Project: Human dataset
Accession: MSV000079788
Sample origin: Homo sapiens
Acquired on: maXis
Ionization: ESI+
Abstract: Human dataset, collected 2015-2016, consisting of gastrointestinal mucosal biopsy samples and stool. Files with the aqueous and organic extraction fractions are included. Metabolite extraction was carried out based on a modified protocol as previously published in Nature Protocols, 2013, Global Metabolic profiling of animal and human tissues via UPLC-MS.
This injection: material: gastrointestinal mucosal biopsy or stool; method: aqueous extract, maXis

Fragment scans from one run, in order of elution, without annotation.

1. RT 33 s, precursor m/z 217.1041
217.103 100
136.937 14
173.122 13
171.020 12
125.070 12
142.945 12
172.130 11
170.063 11
113.075 11
172.949 11
146.015 10
99.041 10
171.114 10
184.076 10
123.058 10
140.908 10
118.934 9
136.919 9

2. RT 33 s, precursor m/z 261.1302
261.129 100
136.060 19
170.912 19
250.880 18
148.060 14
120.080 11
149.070 11
119.036 8
249.873 7
132.105 6
197.127 6
174.054 6
250.904 5
98.023 5
170.039 5
131.027 4
213.971 4
116.075 4

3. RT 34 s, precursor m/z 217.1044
217.103 100
157.002 17
158.105 12
113.969 11
170.918 11
171.171 11
107.055 10
141.068 10
161.909 10
136.064 10
158.065 10
172.010 10
108.073 10
186.930 9
194.941 9
125.071 9
164.877 9
105.047 9

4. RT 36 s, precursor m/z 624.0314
622.029 100
540.005 11
477.988 5
558.014 4
393.970 3

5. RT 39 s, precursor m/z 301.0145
186.090 100
185.081 60
221.057 54
108.068 26
223.055 24
204.031 18
187.091 16
107.060 12
222.062 10
169.063 10
219.041 8
159.080 7
206.029 6
205.033 6
184.076 5
170.068 4
168.054 3

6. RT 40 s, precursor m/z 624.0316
622.029 100
540.005 12
477.988 5
558.016 4
475.993 4
393.969 3

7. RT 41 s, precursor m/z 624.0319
622.029 100
540.005 11
477.987 5
393.969 3

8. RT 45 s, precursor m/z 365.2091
262.138 100
333.173 85
157.096 73
185.090 48
185.162 46
213.154 43
129.101 42
141.101 41
284.123 40
169.096 35
167.080 33
130.086 30
256.120 28
147.111 28
239.128 24
235.842 21
128.074 21
97.046 19

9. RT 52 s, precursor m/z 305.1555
305.156 100
186.091 15
110.068 10
140.084 9
103.095 8
185.083 8
193.042 8
244.061 8
159.094 7
242.004 7
113.058 7
137.037 7
148.047 7
284.882 7
131.045 7
221.042 7
164.056 7
187.085 7

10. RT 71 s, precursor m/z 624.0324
622.029 100
540.005 11
477.987 5
558.014 4
393.970 3

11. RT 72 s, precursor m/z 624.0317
622.029 100
540.005 12
477.988 5
558.015 5
393.969 3

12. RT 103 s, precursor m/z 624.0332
622.029 100
540.005 13
477.987 6
558.015 4
393.969 4

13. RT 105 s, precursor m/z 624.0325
622.029 100
540.005 12
477.988 6
558.015 4
475.992 3
455.985 3
393.968 3

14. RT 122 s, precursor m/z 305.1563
305.156 100
136.060 21
180.916 13
170.050 13
253.884 12
276.901 12
130.084 11
131.086 11
176.999 11
179.046 11
162.965 11
264.900 11
130.961 10
148.064 10
177.071 10
194.869 10
228.874 10
248.895 10

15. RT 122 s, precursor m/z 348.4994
292.046 100
220.927 91
132.988 85
143.059 83
231.044 81
175.066 78
153.035 75
286.932 70
56.977 67
233.070 67
144.112 66
146.879 66
104.051 62
192.924 62
255.080 62
323.151 62
137.043 61
195.948 61

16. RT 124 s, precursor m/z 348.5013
136.059 100
270.978 62
309.274 61
149.011 56
235.895 53
251.152 53
145.013 52
261.090 51
330.814 50
152.951 49
161.065 49
119.034 48
321.242 48
142.031 47
159.076 47
159.109 47
235.922 47
331.958 47

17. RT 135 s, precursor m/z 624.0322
622.029 100
540.005 12
477.988 5
558.014 4
475.993 3
393.969 3

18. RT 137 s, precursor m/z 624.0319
622.029 100
540.005 12
477.988 5
558.014 5

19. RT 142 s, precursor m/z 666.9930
622.027 100
623.026 21
540.003 11
623.106 4
475.982 4
541.006 4
602.024 4
558.013 3
624.029 3
191.961 3
310.674 3
621.154 3
331.954 3
274.935 3

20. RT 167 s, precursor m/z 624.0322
622.029 100
540.006 13
477.988 6
558.013 4
393.970 4
455.986 3
475.993 3

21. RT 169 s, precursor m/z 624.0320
622.029 100
540.004 11
477.988 5
558.015 4
393.969 3
475.992 3

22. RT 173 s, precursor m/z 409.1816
409.178 100
129.101 15
218.084 10
189.091 10
183.150 9
292.114 9
113.972 9
271.161 9
240.116 9
190.085 9
304.084 9
339.243 9
110.085 8
202.083 8
259.118 8
149.061 8
176.082 8
214.128 8

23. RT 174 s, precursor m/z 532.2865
532.290 100
175.117 44
229.129 33
336.156 23
158.093 23
287.141 20
185.128 19
337.157 19
230.133 16
112.087 14
157.133 13
186.121 13
155.079 12
342.211 12
115.084 12
136.076 11
197.127 11
172.117 11

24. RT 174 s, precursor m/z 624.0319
622.029 100
540.005 11
477.987 6
558.016 4
475.992 3
393.969 3

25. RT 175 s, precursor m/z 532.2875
532.289 100
175.118 35
229.128 34
336.155 22
158.093 18
287.143 14
155.081 14
130.096 13
342.215 12
185.128 11
159.098 11
230.128 10
174.058 9
146.061 9
211.120 8
127.088 8
186.121 7
104.053 7

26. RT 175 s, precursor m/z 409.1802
409.181 100
129.102 18
226.155 16
136.072 16
357.238 14
98.065 13
323.238 12
152.988 12
141.116 12
127.087 12
110.070 11
265.939 11
402.727 11
161.010 10
166.094 10
278.851 10
330.160 10
381.004 10

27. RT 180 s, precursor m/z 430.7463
169.133 100
155.081 70
136.074 51
170.135 42
248.158 35
230.146 27
197.128 25
318.144 24
129.101 23
193.097 20
127.087 19
401.180 18
137.065 17
147.115 17
130.083 15
411.217 15
283.150 15
221.094 15

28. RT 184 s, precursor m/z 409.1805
409.181 100
110.071 25
219.147 13
116.071 12
247.095 12
163.115 11
166.091 11
247.908 10
130.995 10
363.339 10
136.930 10
97.970 10
189.044 10
340.927 10
342.404 10
171.864 9
196.056 9
252.963 9

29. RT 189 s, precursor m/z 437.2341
437.235 100
207.114 7
307.679 6
373.687 5
185.105 5
99.085 5
276.103 5
308.666 5
129.102 4
157.136 4
209.874 4
287.111 4
334.156 4
165.104 4
280.993 4
310.152 4
100.075 4
131.086 4

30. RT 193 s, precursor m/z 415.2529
133.085 100
136.076 46
177.113 40
129.103 33
155.082 27
199.105 18
240.129 15
119.051 15
130.105 14
210.156 14
313.201 14
224.107 13
267.179 13
242.115 13
230.149 13
401.185 12
183.151 12
117.092 11

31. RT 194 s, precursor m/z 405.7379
226.117 100
129.102 100
155.081 83
199.107 44
209.094 38
238.118 34
235.120 31
120.078 29
227.106 27
246.181 24
311.208 22
383.242 21
323.130 20
284.190 18
240.124 18
127.088 17
181.091 17
185.100 17

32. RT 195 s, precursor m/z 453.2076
453.208 100
136.072 18
110.071 16
119.051 14
129.102 13
229.172 12
451.197 12
231.100 11
292.165 11
230.145 11
301.179 11
147.967 11
286.147 11
376.015 11
381.166 10
104.061 10
177.083 10
206.075 10

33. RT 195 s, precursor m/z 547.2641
129.102 100
199.107 79
227.103 35
183.149 30
409.121 23
110.069 20
185.097 20
209.092 18
155.081 17
210.158 16
181.131 15
544.221 15
252.132 14
172.106 14
228.168 14
531.741 13
200.110 13
179.046 13

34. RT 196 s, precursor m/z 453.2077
453.207 100
129.101 25
185.089 15
209.085 14
226.121 14
136.074 14
167.076 12
198.121 11
429.712 10
263.127 10
197.040 10
181.113 9
353.210 9
183.072 9
256.160 9
378.200 9
421.829 9
425.261 9

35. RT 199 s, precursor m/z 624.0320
622.029 100
540.004 12
477.988 5
393.970 4
558.015 4
475.992 3

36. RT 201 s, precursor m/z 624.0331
622.029 100
540.004 13
477.988 5
558.016 4
393.968 3

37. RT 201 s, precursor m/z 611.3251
199.106 100
129.102 85
227.103 69
186.085 55
311.202 46
226.119 40
498.283 38
155.078 31
204.099 30
498.790 26
355.161 25
430.189 25
171.111 21
110.072 20
127.084 19
395.136 19
480.242 19
467.298 18

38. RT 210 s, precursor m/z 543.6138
213.086 100
226.154 96
284.123 81
129.102 58
185.091 39
325.222 37
471.328 37
246.180 33
127.050 29
201.124 26
497.222 23
183.112 19
383.193 18
286.137 17
240.133 17
147.113 16
161.089 15
303.111 15

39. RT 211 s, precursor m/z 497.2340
497.232 100
129.105 11
108.044 11
358.989 10
187.138 10
110.072 10
155.081 9
227.100 9
322.973 8
364.233 8
150.973 7
185.092 7
378.995 7
201.124 7
397.677 7
467.211 7
229.027 7
474.722 7

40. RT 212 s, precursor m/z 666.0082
622.029 100
227.101 64
199.107 43
129.101 39
240.132 36
427.162 34
197.126 32
248.159 29
492.768 29
540.005 28
195.111 27
623.026 27
493.772 26
484.242 25
173.128 25
285.022 23
493.268 23
521.793 22

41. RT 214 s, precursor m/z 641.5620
129.100 100
216.130 47
315.196 46
226.114 40
199.103 34
227.099 32
297.185 30
269.120 26
256.159 23
198.120 20
155.078 18
115.084 18
498.259 16
316.196 13
370.165 13
499.258 12
280.159 12
540.305 12

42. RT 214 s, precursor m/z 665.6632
227.097 100
129.099 94
622.018 72
492.763 62
199.103 61
155.078 59
493.263 55
427.155 53
268.122 45
201.065 40
312.148 40
197.125 38
173.072 38
326.166 37
455.202 31
567.248 30
323.164 29
169.130 29

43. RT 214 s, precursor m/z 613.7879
199.104 100
129.100 90
227.098 83
155.079 60
130.104 39
258.086 33
230.145 22
110.070 20
568.282 19
297.146 17
571.303 17
256.160 17
376.986 15
315.199 15
167.079 15
342.170 14
307.131 14
487.222 14

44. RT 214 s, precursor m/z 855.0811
129.099 100
216.130 95
315.196 81
226.114 46
297.187 41
198.119 39
498.256 34
227.100 33
316.199 27
256.164 26
199.104 26
855.079 24
285.014 24
269.122 19
287.200 18
499.265 18
217.134 18
183.145 16

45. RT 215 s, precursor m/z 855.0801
315.195 100
216.129 99
129.100 80
226.115 67
199.103 65
498.257 57
297.187 45
227.097 42
198.123 32
285.013 32
256.157 25
575.817 23
217.135 21
611.340 21
156.009 20
352.156 19
707.307 18
837.434 18

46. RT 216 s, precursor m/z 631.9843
129.099 100
227.098 73
370.693 59
201.064 59
136.076 56
173.070 46
199.105 46
252.129 43
341.173 43
290.169 41
183.146 40
323.167 38
222.121 37
378.195 36
155.079 36
130.105 34
228.103 33
157.095 33

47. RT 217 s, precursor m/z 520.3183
133.082 100
177.108 83
129.099 43
503.289 27
120.077 15
411.262 15
209.094 15
175.093 14
210.099 13
175.114 12
134.087 12
273.115 12
293.116 12
292.123 12
265.151 11
182.073 11
141.098 11
156.007 11

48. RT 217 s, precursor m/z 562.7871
136.072 100
129.098 49
155.077 34
437.189 29
492.270 28
318.136 26
283.121 19
265.114 18
169.129 16
474.260 16
137.074 16
230.142 15
237.122 15
192.096 14
167.077 13
227.098 13
290.142 13
156.004 12

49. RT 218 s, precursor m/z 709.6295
129.099 100
240.127 21
226.112 21
213.081 20
106.047 14
244.122 14
217.076 10
183.144 10
102.052 9
209.086 8
585.236 8
442.216 8
216.128 8
185.087 7
344.117 7
544.193 7
215.133 7
258.101 7

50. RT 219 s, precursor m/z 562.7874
136.071 100
129.097 74
318.134 35
155.077 29
137.076 24
227.099 22
199.104 22
322.132 18
437.188 18
197.121 17
248.151 15
230.141 14
393.214 14
401.163 13
226.151 12
319.140 12
240.128 12
174.081 12

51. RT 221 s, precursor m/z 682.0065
159.092 100
129.100 48
175.118 28
110.073 24
187.085 17
186.124 16
256.163 15
404.717 14
130.071 14
169.098 14
266.122 14
439.735 13
315.196 13
377.146 12
651.800 12
143.082 11
440.229 11
575.835 11

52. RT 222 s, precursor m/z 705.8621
129.101 100
213.085 43
207.111 41
226.118 36
171.079 30
240.135 29
240.099 28
227.102 27
235.108 26
304.131 26
313.147 26
337.152 26
199.109 25
200.109 25
242.115 24
646.349 23
424.224 23
405.174 22

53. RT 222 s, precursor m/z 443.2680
129.102 100
173.128 81
432.245 37
212.102 36
140.069 33
156.077 29
120.081 27
311.168 26
143.116 25
312.158 23
294.144 23
184.107 23
262.143 23
187.105 21
229.139 21
110.073 21
116.073 21
344.132 20

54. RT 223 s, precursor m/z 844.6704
129.101 100
216.134 77
315.203 68
226.116 49
198.122 32
297.193 30
199.106 28
227.102 25
498.262 23
611.347 23
269.120 20
227.135 17
343.167 16
370.168 16
575.843 16
138.054 16
183.148 15
197.128 14

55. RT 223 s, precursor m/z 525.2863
525.285 100
129.102 25
110.071 23
177.099 22
136.074 18
297.157 15
156.074 14
116.072 13
120.081 13
183.113 13
102.057 13
171.111 13
209.136 13
292.122 13
188.111 13
346.177 13
314.166 12
326.171 12

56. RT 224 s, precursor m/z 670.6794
227.102 100
129.102 86
199.106 64
492.769 56
211.142 40
622.025 39
155.081 38
173.072 37
226.156 35
341.180 33
623.029 32
323.170 31
427.165 30
252.137 28
415.737 27
470.225 26
110.069 26
513.252 26

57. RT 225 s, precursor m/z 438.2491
171.149 100
110.071 95
129.102 65
186.085 62
228.134 59
209.103 51
266.162 44
310.173 41
171.112 39
293.147 33
169.060 32
257.123 31
143.117 30
337.198 30
192.075 30
157.098 29
141.065 27
181.108 27

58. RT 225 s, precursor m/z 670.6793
129.102 100
199.105 78
155.081 59
227.100 50
492.769 46
622.025 39
173.072 37
427.160 37
341.180 36
493.274 34
201.071 32
110.072 29
268.125 27
240.133 26
312.150 25
623.029 25
226.120 24
231.150 23

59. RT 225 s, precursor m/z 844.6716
129.104 100
216.133 71
315.201 68
226.118 60
199.108 35
297.192 26
198.121 26
256.165 23
227.102 23
498.267 21
316.205 20
230.148 19
130.105 19
487.235 18
115.089 16
586.302 15
197.124 15
576.327 15

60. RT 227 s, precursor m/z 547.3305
129.102 100
133.086 47
226.118 36
120.082 35
207.112 30
101.070 23
244.131 21
169.133 20
230.114 20
195.114 20
258.105 19
213.088 18
337.207 18
387.187 18
187.070 17
369.188 17
221.132 16
147.113 16

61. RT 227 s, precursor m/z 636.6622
227.102 100
129.102 87
378.197 58
226.118 57
427.161 45
141.101 41
242.186 41
155.082 41
169.095 40
212.140 39
468.282 37
312.155 34
127.088 32
448.219 31
385.210 30
185.091 29
252.133 29
110.073 29

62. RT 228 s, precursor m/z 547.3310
133.085 100
177.112 89
129.102 85
120.081 34
230.151 33
226.118 32
244.125 30
113.069 25
230.114 24
104.053 23
309.117 23
286.137 22
185.092 22
224.141 22
235.109 22
219.081 21
162.095 21
225.160 21

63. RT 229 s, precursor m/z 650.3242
181.097 100
156.077 87
356.138 86
209.091 69
452.213 62
226.118 61
129.102 52
259.087 50
120.080 48
355.158 44
230.149 36
323.171 35
110.070 33
424.217 31
456.716 30
306.142 30
212.137 27
467.167 26

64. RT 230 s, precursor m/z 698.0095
129.102 100
315.199 73
227.102 68
199.108 58
216.135 52
297.191 46
230.150 32
498.268 32
215.143 28
115.086 27
155.080 26
226.117 23
256.165 20
611.346 18
412.251 18
370.167 18
324.153 18
212.137 17

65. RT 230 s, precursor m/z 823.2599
129.102 100
244.129 55
226.117 45
530.187 38
213.089 37
187.072 35
240.134 30
318.111 30
136.072 29
209.092 28
492.274 25
230.152 24
207.115 22
185.092 22
199.107 22
438.271 21
120.082 21
130.104 20

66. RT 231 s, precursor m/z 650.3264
156.075 100
181.097 88
120.080 77
209.092 73
356.137 67
452.211 58
259.083 53
456.712 47
565.295 40
129.101 39
226.117 34
323.172 34
467.171 34
171.112 34
208.107 31
230.151 31
457.219 30
428.246 27

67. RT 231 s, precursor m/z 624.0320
622.029 100
540.005 13
477.988 5
558.016 4
393.969 3

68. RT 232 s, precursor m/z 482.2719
129.102 100
155.082 60
199.106 52
227.102 36
115.086 30
120.079 29
308.203 26
240.130 24
136.072 24
318.142 24
207.110 23
141.100 21
163.102 21
159.094 21
183.148 21
454.260 21
423.190 20
168.099 20

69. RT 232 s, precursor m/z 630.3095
129.103 100
159.094 49
169.131 47
201.122 42
155.080 38
381.181 34
227.105 33
136.077 30
226.121 28
394.180 28
185.092 27
197.125 27
198.092 26
401.175 26
230.146 24
583.278 23
469.259 23
274.148 22

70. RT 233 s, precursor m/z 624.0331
622.029 100
540.004 13
477.987 5
558.014 4
393.970 4
475.991 3

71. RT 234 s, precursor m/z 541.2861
156.076 100
141.102 68
423.235 49
169.095 49
183.149 30
120.080 28
201.084 27
255.145 27
110.069 21
431.188 20
211.144 19
268.172 16
252.131 16
288.102 16
541.286 14
270.146 14
519.269 13
530.312 13

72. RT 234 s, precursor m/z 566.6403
129.101 100
199.106 45
226.115 38
227.100 27
213.088 25
155.080 24
136.075 22
401.181 21
102.055 20
262.138 17
246.189 16
147.112 16
120.079 15
242.114 15
229.151 14
224.101 13
215.139 12
169.133 12

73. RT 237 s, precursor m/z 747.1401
129.103 100
740.393 99
492.280 64
230.149 43
370.700 41
155.081 40
268.128 39
586.317 29
169.133 28
199.106 27
252.133 26
136.075 25
393.213 25
628.343 25
167.081 25
643.336 24
173.127 23
323.169 23

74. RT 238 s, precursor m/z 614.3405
614.340 100
129.103 33
199.107 30
565.292 28
227.102 28
110.070 22
155.080 21
137.075 16
198.128 15
173.128 15
171.112 13
226.119 13
469.233 13
239.108 13
248.158 13
339.200 12
572.287 12
304.135 12
